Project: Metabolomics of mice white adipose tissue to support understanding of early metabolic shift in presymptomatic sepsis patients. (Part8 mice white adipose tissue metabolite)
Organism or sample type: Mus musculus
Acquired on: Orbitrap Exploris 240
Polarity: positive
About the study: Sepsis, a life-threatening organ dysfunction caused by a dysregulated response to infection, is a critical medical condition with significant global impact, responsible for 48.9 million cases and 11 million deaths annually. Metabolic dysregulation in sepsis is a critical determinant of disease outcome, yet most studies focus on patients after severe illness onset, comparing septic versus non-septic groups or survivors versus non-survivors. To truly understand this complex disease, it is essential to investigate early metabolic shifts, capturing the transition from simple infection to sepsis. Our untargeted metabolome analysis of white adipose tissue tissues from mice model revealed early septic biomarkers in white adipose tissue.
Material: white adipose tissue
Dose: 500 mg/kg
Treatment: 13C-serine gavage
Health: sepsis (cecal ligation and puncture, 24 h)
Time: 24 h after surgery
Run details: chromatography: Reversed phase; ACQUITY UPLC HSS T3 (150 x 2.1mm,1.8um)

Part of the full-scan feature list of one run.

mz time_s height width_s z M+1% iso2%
767.101 447 1.9e6 3 - - -
767.026 447 1.8e6 3 - - -
828.267 447 1.6e6 3 - - -
309.227 449 2.3e6 5 - - -
771.035 450 2.1e6 3 - - -
770.836 450 2.0e6 3 - - -
771.237 450 1.9e6 3 - - -
642.698 450 1.7e6 3 - - -
703.635 451 1.7e6 3 - - -
187.126 453 8.1e6 3 - - -
214.090 455 1.2e7 3 1 10 -
158.027 455 2.8e6 3 - - -
236.072 455 2.5e6 3 - - -
214.180 455 2.4e6 3 - - -
364.197 456 7.2e6 3 1 18 -
369.152 456 3.2e6 3 - - -
287.149 456 1.9e6 3 - - -
207.138 457 2.7e6 3 - - -
203.128 457 2.0e6 3 - - -
315.066 459 4.1e6 3 - - -
293.084 459 8.7e6 3 1 17 -
246.243 459 5.9e6 3 1 14 -
310.111 459 2.8e6 3 - - -
87.044 460 2.6e6 3 - - -
332.161 461 2.4e6 3 1 15 -
384.296 461 1.6e6 4 1 21 -
226.180 464 1.5e7 3 1 14 -
244.191 464 5.7e6 3 - - -
266.173 464 2.7e6 3 - - -
299.062 464 2.6e6 3 - - -
228.196 466 8.1e7 3 1 14 1
250.178 466 2.7e7 3 1 13 -
282.204 466 2.3e7 3 1 15 -
163.112 466 1.1e7 3 1 10 -
211.169 466 6.5e6 3 1 13 -
193.159 466 6.0e6 3 1 14 -
175.148 466 4.0e6 3 1 15 -
229.180 466 2.6e6 4 1 16 -
266.152 466 2.5e6 3 1 20 -
135.080 466 1.9e6 3 - - -
109.101 467 1.6e6 3 - - -
87.080 467 2.0e7 7 - - -
223.064 470 7.6e7 3 - - -
224.063 470 9.9e6 3 1 8 5
263.056 470 9.6e6 3 - - -
225.061 470 7.9e6 3 - - -
225.043 470 2.9e6 3 - - -
237.079 470 2.1e6 3 - - -
448.218 470 2.0e6 3 - - -
87.080 470 2.5e7 4 - - -
158.154 472 4.8e6 3 1 9 -
442.338 472 1.6e6 5 1 24 -
327.008 473 1.8e7 3 1 10 96
251.000 473 5.8e6 3 1 6 64
331.002 473 5.5e6 3 1 10 11
174.992 473 1.7e6 3 - - -
393.286 475 6.6e6 3 1 23 -
376.260 475 2.1e6 3 1 22 -
225.149 478 1.9e6 3 - - -
87.080 479 2.9e7 9 - - -
239.162 479 5.0e6 3 1 11 -
83.086 479 4.9e6 3 - - -
199.169 479 4.4e6 4 1 12 -
274.274 482 3.2e7 3 1 17 1
338.342 482 9.7e6 20 - - -
73.065 482 8.8e6 30 - - -
360.324 482 2.6e6 21 1 25 -
87.080 484 2.8e7 3 - - -
339.345 484 2.3e6 20 - - -
72.081 484 6.2e6 28 - - -
415.212 485 2.6e7 3 1 28 5
432.238 485 1.6e7 3 1 27 4
249.206 486 1.9e6 5 1 13 -
616.177 486 1.7e6 3 1 40 -
87.080 486 2.9e7 5 - - -
287.269 488 9.3e6 3 1 17 -
231.159 488 3.0e6 3 1 12 -
171.102 488 1.9e6 3 - - -
288.290 489 3.7e6 3 1 19 -
227.164 489 2.0e6 4 1 14 -
101.096 489 6.1e6 12 - - -
256.227 489 3.1e6 3 1 17 -
172.170 490 2.1e6 3 1 12 -
279.102 493 1.3e7 3 1 20 2
251.070 493 3.3e6 3 1 17 -
72.081 494 4.5e6 9 - - -
101.096 495 6.2e6 9 - - -
87.080 496 2.7e7 9 - - -
476.277 496 1.2e7 3 1 29 5
73.065 496 7.4e6 9 - - -
325.143 496 5.5e6 3 1 25 -
315.093 497 3.0e6 3 1 19 13
299.062 497 1.9e6 3 - - -
225.060 497 1.7e6 3 - - -
223.064 497 1.6e7 3 - - -
297.082 497 6.9e6 3 - - -
224.062 497 2.1e6 3 - - -
337.075 497 2.0e6 3 1 21 -
332.120 497 1.7e6 3 1 21 16
87.080 500 2.6e7 4 - - -
579.361 501 2.6e6 3 2 64 -
601.374 501 2.1e6 3 2 67 -
623.388 501 1.6e6 4 2 66 -
557.348 501 3.0e6 4 2 55 -
535.335 501 3.0e6 3 2 62 -
513.322 502 3.2e6 3 2 54 -
491.309 502 3.1e6 3 2 53 -
327.078 502 2.6e6 3 1 20 -
469.296 502 2.5e6 3 2 56 -
73.065 503 6.9e6 4 - - -
447.283 503 1.9e6 4 2 57 -
700.427 503 2.0e6 3 1 42 11
656.401 503 2.0e6 3 1 37 10
744.453 503 1.9e6 4 1 45 13
87.080 504 2.6e7 7 - - -
309.206 505 1.9e6 3 1 18 -
345.275 505 3.1e6 3 1 19 -
239.164 507 1.8e6 3 1 15 -
324.275 509 2.8e6 4 1 18 -
343.295 511 5.1e6 3 1 20 -
161.096 512 3.1e6 4 1 14 -
299.162 512 3.1e6 4 1 21 -
277.180 512 2.8e6 3 1 19 -
354.285 512 2.1e6 3 1 17 -
203.107 512 1.7e6 4 1 14 -
87.080 518 2.5e7 15 - - -
302.305 518 3.9e6 3 1 19 -
245.175 520 6.5e6 3 1 14 -
115.039 520 4.8e6 3 1 5 -
171.102 520 3.2e6 3 1 8 -
249.185 526 3.4e6 3 1 18 -
444.362 528 2.0e6 5 1 24 -
435.302 528 1.2e7 5 1 27 5
132.958 528 2.2e6 351 - - -
540.269 528 2.2e6 4 1 44 -
467.239 528 2.1e6 4 1 29 -
430.346 529 3.6e8 4 1 27 5
842.659 529 1.8e8 3 1 52 16
825.632 529 4.5e7 3 1 54 16
377.299 529 4.0e7 4 1 28 4
847.614 529 2.4e7 3 1 51 19
359.288 529 1.2e7 4 1 28 4
395.309 529 9.1e6 4 1 25 5
93.630 529 7.9e6 3 - - -
358.282 529 7.7e6 4 - - -
101.096 529 6.2e6 75 - - -
202.078 529 5.5e6 3 1 10 -
93.741 529 4.1e6 3 - - -
841.653 529 3.5e6 3 - - -
429.340 529 2.9e6 4 - - -
879.551 529 2.0e6 3 1 68 25
376.293 529 1.9e6 4 - - -
91.738 529 1.9e6 3 - - -
203.086 529 1.7e6 3 - - -
863.586 529 1.7e6 3 1 58 25
72.081 530 5.7e6 32 - - -
315.301 530 1.9e6 4 1 15 -
87.080 530 2.9e7 11 - - -
783.552 530 1.7e6 3 - - -
331.248 531 1.2e7 3 1 18 -
73.065 531 7.6e6 18 - - -
371.240 532 1.5e7 3 1 20 3
313.143 532 8.2e6 3 1 20 -
149.023 532 7.2e6 3 1 9 -
91.054 532 4.0e6 3 1 6 -
205.086 532 5.5e6 4 1 12 -
163.039 533 1.7e6 5 - - -
279.159 534 6.4e6 4 1 18 -
244.227 534 5.8e6 3 1 14 -
361.222 535 1.9e6 3 1 21 -
87.080 536 2.6e7 3 - - -
259.190 536 5.0e6 4 1 15 -
200.201 537 1.1e7 3 1 13 -
389.112 537 4.5e6 4 1 33 20
297.082 537 4.3e6 3 - - -
223.064 537 1.9e6 4 - - -
149.023 539 1.7e7 3 1 9 -
279.159 539 1.3e7 3 1 19 2
205.086 539 1.3e7 3 1 14 -
163.039 539 4.3e6 3 1 11 -
301.141 539 3.1e6 3 1 15 -
185.117 541 2.1e6 4 1 10 -
297.204 543 2.6e6 4 1 17 -
257.211 544 4.2e6 5 1 15 -
492.308 544 3.8e6 4 1 26 -
191.086 544 2.2e6 3 1 18 -
366.285 545 1.1e7 5 1 21 3
380.301 545 2.1e6 5 - - -
371.240 545 6.9e7 5 1 20 3
331.248 545 4.2e7 4 1 20 3
349.258 545 1.5e7 5 1 20 2
387.214 545 3.7e6 5 1 21 5
87.080 546 2.7e7 12 - - -
416.367 549 3.0e6 4 1 28 -
440.268 552 2.5e6 4 1 25 -
336.311 552 2.5e6 3 1 18 -
443.205 552 2.3e6 3 1 20 -
399.235 556 3.7e6 4 1 20 -
359.243 556 2.2e6 4 1 19 -
297.204 557 4.4e7 4 1 17 2
